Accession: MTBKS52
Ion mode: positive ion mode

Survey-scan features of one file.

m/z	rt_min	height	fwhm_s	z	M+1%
114.964	4.56	1.3e1	5	-	-
165.053	4.56	6.0e0	5	-	-
564.345	4.57	1.3e1	5	-	-
480.232	4.57	1.1e1	4	-	-
787.209	4.58	3.2e1	4	-	-
115.968	4.58	1.4e1	9	-	-
100.507	4.59	9.1e0	8	-	-
117.961	4.59	5.1e0	7	-	-
537.213	4.59	3.0e0	3	-	-
169.986	4.60	1.3e1	5	-	-
145.931	4.60	1.2e1	5	-	-
130.007	4.60	1.0e1	5	-	-
347.169	4.61	3.7e1	3	-	-
342.210	4.61	1.5e1	3	-	-
581.152	4.61	1.1e1	4	-	-
154.991	4.61	1.0e1	5	-	-
185.990	4.61	3.0e0	6	-	-
107.072	4.63	8.1e0	4	-	-
111.518	4.63	4.1e0	6	-	-
110.019	4.63	1.3e1	20	-	-
141.963	4.64	3.1e1	6	-	-
137.060	4.64	2.2e1	3	-	-
443.138	4.64	3.0e0	3	-	-
670.185	4.65	1.1e1	3	-	-
111.983	4.66	1.1e1	9	-	-
139.993	4.66	8.1e0	5	-	-
111.525	4.67	5.1e0	4	-	-
332.022	4.68	1.1e1	4	-	-
143.962	4.68	7.1e0	4	-	-
332.155	4.68	1.1e1	3	-	-
169.979	4.68	9.1e0	6	-	-
186.957	4.70	3.1e1	8	-	-
861.253	4.71	2.0e0	4	-	-
433.012	4.73	5.1e0	2	-	-
177.060	4.73	3.0e0	2	-	-
371.318	4.73	2.0e0	3	-	-
130.009	4.74	1.2e1	4	-	-
112.964	4.74	9.1e0	5	-	-
117.973	4.74	5.0e0	5	-	-
102.008	4.75	6.1e0	4	-	-
